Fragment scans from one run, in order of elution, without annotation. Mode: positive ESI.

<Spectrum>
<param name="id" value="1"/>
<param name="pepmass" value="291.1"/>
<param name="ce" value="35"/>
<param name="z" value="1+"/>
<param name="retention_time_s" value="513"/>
<mz_array>291.3 277.3 276.3 275.4 274.3 273.2 272.4 270.2 263.3 262.5 261.3 255.1 249.6 248.5 247.2 246.1 245.1 241.3 235.3 234.3 231.2 229.1 228.2 227.0 223.0 205.1 193.1 189.0 187.1 185.1 175.2 173.2 161.0 159.2 135.1 129.0</mz_array>
<intensity_array>4 4 6 11 25 56 13 5 8 5 14 3 9 3 6 8 15 5 3 4 9 5 3 3 3 3 3 5 5 24 8 3 3 11 3 100</intensity_array>
</Spectrum>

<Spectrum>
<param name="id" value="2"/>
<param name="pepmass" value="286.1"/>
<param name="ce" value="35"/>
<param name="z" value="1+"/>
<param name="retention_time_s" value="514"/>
<mz_array>269.0 268.3 258.1 244.2 241.3 240.1 185.1 107.0</mz_array>
<intensity_array>100 15 2 1 1 2 3 16</intensity_array>
</Spectrum>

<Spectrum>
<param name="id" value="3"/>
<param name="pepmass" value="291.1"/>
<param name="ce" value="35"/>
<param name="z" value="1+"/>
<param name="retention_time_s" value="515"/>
<mz_array>291.3 279.7 276.4 275.3 274.3 273.2 272.5 262.9 261.1 255.0 250.1 249.2 248.3 247.1 246.3 245.1 231.1 230.0 229.0 227.4 220.3 219.1 206.2 201.1 193.0 191.2 186.9 185.1 179.1 177.3 175.1 173.2 159.1 151.1 129.1 123.0</mz_array>
<intensity_array>6 4 9 9 23 52 28 12 8 4 6 6 5 9 6 21 11 5 5 4 4 6 4 6 4 4 5 24 6 3 5 3 7 5 100 4</intensity_array>
</Spectrum>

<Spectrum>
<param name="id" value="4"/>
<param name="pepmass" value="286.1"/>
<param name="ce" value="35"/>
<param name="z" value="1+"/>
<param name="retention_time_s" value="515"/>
<mz_array>271.2 270.0 269.0 268.3 258.2 244.4 242.2 241.1 240.1 227.0 185.2 107.1</mz_array>
<intensity_array>2 1 100 17 1 2 2 1 2 1 3 20</intensity_array>
</Spectrum>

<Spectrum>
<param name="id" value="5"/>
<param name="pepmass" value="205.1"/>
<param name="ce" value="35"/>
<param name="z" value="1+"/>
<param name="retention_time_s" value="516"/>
<mz_array>197.1 189.1 188.3 183.0 178.1 174.3 170.8 165.0 162.2 161.2 160.1 159.0 146.1 145.1 144.2 135.1 121.1 120.1 119.2 118.1 116.0 115.1 103.1 102.0 100.9 99.3 88.0 84.1 75.0 74.0 73.0 72.0</mz_array>
<intensity_array>2 100 22 10 5 2 1 14 9 4 54 7 1 85 27 1 21 17 4 3 3 1 14 13 2 1 1 1 19 33 1 1</intensity_array>
</Spectrum>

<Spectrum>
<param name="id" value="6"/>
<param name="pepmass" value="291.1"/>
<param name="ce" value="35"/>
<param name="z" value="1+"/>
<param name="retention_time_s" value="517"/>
<mz_array>291.3 282.8 277.1 276.2 275.2 274.1 273.1 272.4 270.8 267.9 262.3 261.2 260.2 255.2 249.3 248.3 247.2 245.1 241.4 234.1 233.1 231.1 229.1 227.3 213.3 205.2 203.0 193.3 189.1 187.2 185.1 176.9 175.3 159.0 149.1 129.0</mz_array>
<intensity_array>5 5 5 4 18 17 75 13 6 5 7 12 4 7 6 6 11 20 7 6 5 14 6 6 6 4 5 4 4 6 21 7 15 6 5 100</intensity_array>
</Spectrum>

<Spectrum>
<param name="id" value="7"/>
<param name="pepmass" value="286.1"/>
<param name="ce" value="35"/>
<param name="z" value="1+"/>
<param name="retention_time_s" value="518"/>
<mz_array>271.2 268.9 267.7 258.2 242.1 241.2 240.0 185.1 107.1</mz_array>
<intensity_array>1 100 2 1 1 1 1 1 15</intensity_array>
</Spectrum>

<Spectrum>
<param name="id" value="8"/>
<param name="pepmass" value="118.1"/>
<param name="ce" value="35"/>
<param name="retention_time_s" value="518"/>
<mz_array>101.0 100.0 72.0</mz_array>
<intensity_array>1 2 100</intensity_array>
</Spectrum>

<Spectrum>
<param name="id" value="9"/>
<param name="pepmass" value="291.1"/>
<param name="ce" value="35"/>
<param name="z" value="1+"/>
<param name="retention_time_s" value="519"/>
<mz_array>282.4 278.6 276.3 275.3 274.3 273.2 272.4 270.8 263.1 262.3 261.1 260.2 255.2 249.9 249.2 248.1 246.9 246.1 245.1 241.4 232.2 231.1 222.5 219.2 217.0 190.7 189.1 187.1 185.0 175.3 171.2 160.1 159.2 155.3 151.1 129.0</mz_array>
<intensity_array>4 4 5 5 24 68 10 8 5 8 5 5 5 8 6 9 3 4 17 6 4 9 3 3 8 3 3 4 33 4 3 5 10 3 3 100</intensity_array>
</Spectrum>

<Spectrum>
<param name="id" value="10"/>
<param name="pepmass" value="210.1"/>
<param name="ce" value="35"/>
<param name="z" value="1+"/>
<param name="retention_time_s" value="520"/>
<mz_array>195.2 192.9 182.2 175.0 169.0</mz_array>
<intensity_array>2 100 1 8 1</intensity_array>
</Spectrum>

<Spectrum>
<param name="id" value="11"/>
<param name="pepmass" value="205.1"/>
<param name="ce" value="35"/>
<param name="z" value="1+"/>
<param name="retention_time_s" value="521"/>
<mz_array>192.9 189.2 188.1 187.2 186.0 182.9 180.9 178.1 177.1 169.9 163.1 161.1 160.0 159.0 146.1 145.1 144.1 121.2 120.1 118.0 115.1 103.1 102.1 88.0 84.1 75.1 74.0 72.1</mz_array>
<intensity_array>1 6 96 8 3 2 1 1 2 1 3 5 3 43 1 8 100 1 30 6 2 1 24 2 1 2 50 2</intensity_array>
</Spectrum>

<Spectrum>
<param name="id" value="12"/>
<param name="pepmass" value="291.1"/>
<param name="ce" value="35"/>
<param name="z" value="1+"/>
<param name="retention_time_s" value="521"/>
<mz_array>291.1 277.3 276.4 275.3 274.3 273.2 272.4 263.3 262.3 261.1 255.3 250.2 249.2 248.2 247.1 245.0 241.3 233.2 232.2 231.1 229.1 220.9 217.1 209.2 206.0 205.0 201.1 191.2 187.0 185.2 175.1 159.0 158.1 157.0 135.1 129.0</mz_array>
<intensity_array>5 7 7 10 20 52 14 9 7 4 6 7 6 8 15 22 6 5 5 10 6 4 6 5 4 4 4 6 11 34 10 7 4 5 5 100</intensity_array>
</Spectrum>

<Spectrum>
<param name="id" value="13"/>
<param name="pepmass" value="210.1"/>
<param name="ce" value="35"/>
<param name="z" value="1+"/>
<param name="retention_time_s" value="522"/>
<mz_array>195.2 193.0 182.2 175.1 169.0</mz_array>
<intensity_array>1 100 1 8 2</intensity_array>
</Spectrum>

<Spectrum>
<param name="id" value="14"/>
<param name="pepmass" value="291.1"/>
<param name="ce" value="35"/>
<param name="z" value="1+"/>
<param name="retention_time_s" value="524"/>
<mz_array>291.1 277.3 276.5 275.3 274.2 273.2 272.2 270.6 263.0 261.2 260.4 258.8 255.3 250.1 249.3 248.1 247.2 246.6 245.1 244.3 241.2 231.1 229.2 228.3 227.1 213.3 205.3 201.0 188.9 187.2 185.1 175.1 159.0 158.4 135.1 129.1</mz_array>
<intensity_array>8 4 4 12 28 63 14 5 11 4 16 4 4 5 8 9 6 13 24 5 9 14 10 4 5 4 5 8 7 12 32 10 12 5 8 100</intensity_array>
</Spectrum>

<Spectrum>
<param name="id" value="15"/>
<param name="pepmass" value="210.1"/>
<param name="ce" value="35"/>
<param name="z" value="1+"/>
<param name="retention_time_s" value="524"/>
<mz_array>195.2 193.0 182.1 175.0 169.0</mz_array>
<intensity_array>2 100 1 8 1</intensity_array>
</Spectrum>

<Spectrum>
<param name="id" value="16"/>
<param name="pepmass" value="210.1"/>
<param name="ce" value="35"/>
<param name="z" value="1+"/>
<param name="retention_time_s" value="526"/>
<mz_array>195.1 192.9 182.1 175.0 169.1</mz_array>
<intensity_array>2 100 1 8 1</intensity_array>
</Spectrum>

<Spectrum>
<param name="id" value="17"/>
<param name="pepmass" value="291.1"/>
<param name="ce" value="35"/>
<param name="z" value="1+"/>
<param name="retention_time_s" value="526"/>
<mz_array>291.3 277.4 276.3 275.2 274.2 273.1 270.8 264.1 263.0 262.3 261.2 255.3 250.1 249.2 248.2 247.2 246.3 245.1 241.3 235.4 233.3 231.3 229.0 225.2 201.0 199.3 197.2 192.4 189.1 187.0 185.2 175.2 159.1 157.1 133.2 129.0</mz_array>
<intensity_array>7 10 13 25 34 100 6 5 21 6 9 8 15 17 7 9 5 33 8 5 7 16 13 12 17 7 5 6 5 6 46 9 18 6 5 100</intensity_array>
</Spectrum>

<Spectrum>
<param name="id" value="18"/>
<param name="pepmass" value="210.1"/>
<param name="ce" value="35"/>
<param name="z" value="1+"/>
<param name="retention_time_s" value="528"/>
<mz_array>195.2 192.9 182.1 175.0 169.0</mz_array>
<intensity_array>2 100 1 8 2</intensity_array>
</Spectrum>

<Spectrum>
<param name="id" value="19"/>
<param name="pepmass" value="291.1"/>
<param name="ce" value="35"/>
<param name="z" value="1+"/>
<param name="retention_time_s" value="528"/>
<mz_array>291.3 277.4 276.3 275.4 274.3 273.2 272.5 263.2 262.0 261.1 255.0 249.3 248.1 247.1 246.3 244.9 241.4 234.3 232.2 231.2 229.1 228.2 217.0 213.3 206.3 205.3 201.2 192.3 191.1 188.4 187.0 185.1 175.2 171.2 159.1 129.0</mz_array>
<intensity_array>6 4 9 20 26 53 22 8 4 17 5 9 5 12 6 23 6 7 4 9 4 5 4 4 6 4 4 3 4 4 6 29 7 4 5 100</intensity_array>
</Spectrum>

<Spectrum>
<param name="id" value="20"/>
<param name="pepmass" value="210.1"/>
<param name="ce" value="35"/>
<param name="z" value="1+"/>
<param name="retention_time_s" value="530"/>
<mz_array>195.2 192.9 182.3 175.0 169.1</mz_array>
<intensity_array>2 100 1 8 2</intensity_array>
</Spectrum>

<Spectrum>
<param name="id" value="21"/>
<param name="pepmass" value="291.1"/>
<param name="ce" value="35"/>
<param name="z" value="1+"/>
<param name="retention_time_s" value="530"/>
<mz_array>291.1 282.1 277.0 276.2 275.2 274.2 273.2 272.6 263.3 262.3 261.3 260.6 255.1 249.3 248.3 247.2 246.2 244.9 241.2 233.4 232.6 231.1 229.1 228.2 211.3 205.3 200.9 193.0 188.9 187.4 186.5 185.0 175.2 173.1 159.1 129.0</mz_array>
<intensity_array>7 4 6 11 13 37 61 29 7 16 9 9 8 9 10 12 5 38 6 7 5 14 7 6 7 4 12 5 5 8 7 26 12 4 12 100</intensity_array>
</Spectrum>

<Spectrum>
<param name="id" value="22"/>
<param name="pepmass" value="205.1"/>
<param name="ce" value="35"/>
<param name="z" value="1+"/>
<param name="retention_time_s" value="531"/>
<mz_array>196.3 189.1 188.1 187.0 186.1 183.9 183.1 182.2 180.9 178.1 177.2 176.4 169.9 169.0 165.0 164.2 163.0 162.4 161.1 160.1 159.1 157.9 149.1 145.1 144.0 142.9 140.1 127.0 121.1 120.0 118.0 116.0 102.0 84.0 73.9 72.0</mz_array>
<intensity_array>2 7 100 29 6 3 5 3 8 3 4 3 4 3 5 4 12 3 12 7 45 5 3 9 90 2 2 2 2 29 3 2 23 2 39 3</intensity_array>
</Spectrum>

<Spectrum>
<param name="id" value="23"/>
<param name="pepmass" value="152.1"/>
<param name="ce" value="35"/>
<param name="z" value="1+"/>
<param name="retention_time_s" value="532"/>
<mz_array>152.1 135.0 134.1 124.1 111.0 110.2 106.0 102.0 56.0</mz_array>
<intensity_array>1 100 8 1 3 1 36 1 1</intensity_array>
</Spectrum>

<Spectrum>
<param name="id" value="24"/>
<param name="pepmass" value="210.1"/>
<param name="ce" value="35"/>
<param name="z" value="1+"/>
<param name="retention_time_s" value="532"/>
<mz_array>195.2 192.9 187.0 182.3 175.0 169.0</mz_array>
<intensity_array>2 100 1 2 7 2</intensity_array>
</Spectrum>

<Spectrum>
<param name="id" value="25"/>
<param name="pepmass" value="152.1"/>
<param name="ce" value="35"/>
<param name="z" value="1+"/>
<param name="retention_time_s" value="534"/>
<mz_array>152.0 135.0 134.0 124.1 111.1 110.1 106.0 102.1 56.0</mz_array>
<intensity_array>2 100 8 1 3 1 37 2 1</intensity_array>
</Spectrum>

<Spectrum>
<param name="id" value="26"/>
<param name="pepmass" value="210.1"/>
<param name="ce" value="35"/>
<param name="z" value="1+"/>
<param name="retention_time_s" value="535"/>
<mz_array>195.2 192.9 187.0 182.1 175.0 169.1</mz_array>
<intensity_array>2 100 1 2 9 3</intensity_array>
</Spectrum>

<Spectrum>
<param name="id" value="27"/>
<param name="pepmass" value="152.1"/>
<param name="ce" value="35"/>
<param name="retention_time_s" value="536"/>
<mz_array>152.1 135.0 134.0 131.2 124.1 111.0 110.1 106.0 102.0 55.9</mz_array>
<intensity_array>2 100 8 1 2 3 1 37 2 1</intensity_array>
</Spectrum>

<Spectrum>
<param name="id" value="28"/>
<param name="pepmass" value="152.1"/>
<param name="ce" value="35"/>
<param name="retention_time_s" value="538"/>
<mz_array>152.1 135.0 134.0 131.3 124.1 111.1 110.1 106.0 102.1 56.0</mz_array>
<intensity_array>2 100 10 1 2 3 1 37 1 1</intensity_array>
</Spectrum>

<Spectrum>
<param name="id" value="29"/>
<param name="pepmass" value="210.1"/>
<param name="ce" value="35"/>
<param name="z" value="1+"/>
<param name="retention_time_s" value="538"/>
<mz_array>195.2 194.1 192.9 186.9 182.2 175.0 169.1 168.1 144.1</mz_array>
<intensity_array>4 1 100 1 2 8 2 1 1</intensity_array>
</Spectrum>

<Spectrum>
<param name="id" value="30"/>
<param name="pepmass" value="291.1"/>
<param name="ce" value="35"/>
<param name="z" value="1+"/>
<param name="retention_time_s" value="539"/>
<mz_array>291.2 282.2 277.4 276.3 275.4 274.1 272.9 263.1 262.2 260.9 255.2 250.1 249.2 248.3 247.3 246.5 245.1 241.3 235.3 233.3 231.0 229.0 225.1 221.2 209.3 203.2 189.0 187.1 185.2 178.7 175.1 171.2 168.8 167.1 159.2 129.1</mz_array>
<intensity_array>12 15 15 15 16 26 100 18 9 12 11 7 8 12 22 10 37 11 6 7 29 11 8 5 6 5 16 7 31 8 5 6 7 5 14 71</intensity_array>
</Spectrum>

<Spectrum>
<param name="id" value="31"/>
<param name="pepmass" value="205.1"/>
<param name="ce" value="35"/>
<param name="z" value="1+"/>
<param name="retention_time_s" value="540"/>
<mz_array>197.2 196.3 191.6 190.1 189.1 188.0 187.0 186.0 184.5 183.1 182.0 181.0 178.2 177.1 176.1 175.2 170.2 169.2 165.0 164.1 163.0 162.3 161.1 160.1 159.1 158.2 149.1 147.2 145.1 144.0 127.1 120.0 118.1 116.0 101.9 74.0</mz_array>
<intensity_array>3 3 7 3 12 100 54 13 3 10 5 11 4 8 6 3 5 7 9 4 25 4 15 12 50 9 8 3 14 88 4 29 3 3 26 42</intensity_array>
</Spectrum>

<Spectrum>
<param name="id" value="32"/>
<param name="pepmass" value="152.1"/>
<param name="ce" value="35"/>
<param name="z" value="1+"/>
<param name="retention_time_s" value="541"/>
<mz_array>152.0 135.0 134.0 124.1 111.1 110.1 106.0 102.1 56.0</mz_array>
<intensity_array>3 100 16 4 4 2 32 1 1</intensity_array>
</Spectrum>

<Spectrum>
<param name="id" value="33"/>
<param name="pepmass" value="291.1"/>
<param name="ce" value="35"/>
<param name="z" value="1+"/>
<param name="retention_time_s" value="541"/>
<mz_array>282.7 279.4 277.1 276.2 275.4 274.1 273.1 262.8 261.1 255.1 250.1 249.2 247.1 245.0 241.3 235.2 234.2 233.3 231.2 229.0 221.3 219.2 201.0 193.2 189.2 187.0 185.1 181.2 175.0 173.1 163.3 159.1 145.0 135.3 129.1 119.0</mz_array>
<intensity_array>4 5 11 6 17 25 100 23 5 9 5 16 12 27 10 4 4 4 8 8 4 4 5 5 5 8 17 4 4 4 6 6 4 7 54 6</intensity_array>
</Spectrum>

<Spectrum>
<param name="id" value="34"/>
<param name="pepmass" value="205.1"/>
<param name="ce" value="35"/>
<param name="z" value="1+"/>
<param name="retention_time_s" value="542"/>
<mz_array>205.1 196.2 190.1 188.0 187.1 184.0 181.8 177.0 175.0 172.9 170.0 169.0 166.1 164.1 163.1 161.1 160.3 159.0 154.1 149.1 145.1 144.1 135.2 133.1 131.2 126.9 123.2 120.1 118.2 115.1 102.1 97.0 88.0 84.0 74.0 72.0</mz_array>
<intensity_array>2 4 2 100 25 1 6 13 4 1 5 2 2 3 6 16 3 54 2 3 8 93 2 1 1 3 1 30 3 2 23 1 1 1 37 2</intensity_array>
</Spectrum>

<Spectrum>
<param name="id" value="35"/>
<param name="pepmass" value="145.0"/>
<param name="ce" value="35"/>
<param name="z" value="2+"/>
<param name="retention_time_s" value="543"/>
<mz_array>153.4 141.8 135.6 133.6 133.0 130.5 129.4 128.1 127.0 124.6 123.9 121.3 117.0 115.0 112.5 109.0 104.0 103.1 102.1 101.0 100.4 99.0 97.1 85.1</mz_array>
<intensity_array>7 7 4 4 46 2 1 3 100 5 40 5 3 3 4 2 2 2 5 3 3 27 4 6</intensity_array>
</Spectrum>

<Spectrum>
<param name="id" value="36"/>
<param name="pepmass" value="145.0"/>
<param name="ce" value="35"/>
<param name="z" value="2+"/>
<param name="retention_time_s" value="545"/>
<mz_array>153.3 141.8 135.6 133.0 130.4 129.4 128.1 127.0 124.0 121.5 120.7 117.1 115.0 112.6 110.0 109.2 104.0 103.1 102.0 100.7 99.0 97.0 85.0 71.1</mz_array>
<intensity_array>15 15 9 90 4 2 3 100 73 11 1 3 6 7 2 2 2 2 5 8 28 5 6 1</intensity_array>
</Spectrum>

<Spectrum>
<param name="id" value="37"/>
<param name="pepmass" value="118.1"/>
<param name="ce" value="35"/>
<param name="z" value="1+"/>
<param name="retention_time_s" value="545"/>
<mz_array>106.3 101.0 100.0 72.0</mz_array>
<intensity_array>1 3 4 100</intensity_array>
</Spectrum>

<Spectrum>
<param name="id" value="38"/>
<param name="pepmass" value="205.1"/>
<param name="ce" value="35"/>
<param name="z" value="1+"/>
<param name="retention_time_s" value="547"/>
<mz_array>195.9 193.1 190.0 188.0 187.0 184.0 182.8 181.8 177.0 175.0 169.9 168.9 166.1 164.0 163.1 162.0 161.0 159.0 154.2 151.3 148.9 145.0 144.0 140.0 135.1 133.0 127.0 121.2 120.0 118.2 115.1 102.0 88.1 84.0 73.9 72.0</mz_array>
<intensity_array>6 2 3 100 32 2 2 20 15 8 6 4 3 3 6 2 17 65 3 2 5 6 98 2 1 3 3 2 33 4 2 23 2 2 42 3</intensity_array>
</Spectrum>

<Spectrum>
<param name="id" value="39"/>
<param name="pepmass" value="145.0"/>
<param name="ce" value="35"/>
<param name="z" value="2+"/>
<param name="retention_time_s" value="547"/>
<mz_array>153.4 152.8 141.9 135.5 133.0 130.4 129.3 128.2 127.0 124.1 122.1 121.4 120.6 117.1 115.0 112.5 110.0 109.0 104.0 103.2 102.0 100.8 99.0 97.0 85.0</mz_array>
<intensity_array>12 2 16 6 100 5 2 2 86 83 1 10 2 2 5 7 2 3 2 2 4 7 25 4 6</intensity_array>
</Spectrum>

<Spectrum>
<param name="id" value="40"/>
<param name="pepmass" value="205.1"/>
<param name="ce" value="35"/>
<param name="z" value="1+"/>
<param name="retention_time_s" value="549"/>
<mz_array>196.1 193.0 190.0 188.1 187.2 183.9 181.9 177.1 176.2 175.1 172.9 170.0 169.1 166.2 164.1 163.1 161.9 161.0 159.0 154.1 149.2 146.2 145.1 144.1 133.0 131.1 127.0 120.0 118.0 115.0 109.1 102.0 97.0 85.1 74.0 72.0</mz_array>
<intensity_array>9 3 2 100 42 3 24 10 2 9 3 5 7 9 5 7 2 19 57 2 5 3 12 88 2 2 5 33 4 2 2 22 2 2 43 2</intensity_array>
</Spectrum>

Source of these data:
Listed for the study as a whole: Medicago truncatula, blank sample
Mass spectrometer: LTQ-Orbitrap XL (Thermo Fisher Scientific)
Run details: treatment: 34S-labeled; organism: Medicago truncatula; tissue: shoot; cultivar: Jemalong A17
Data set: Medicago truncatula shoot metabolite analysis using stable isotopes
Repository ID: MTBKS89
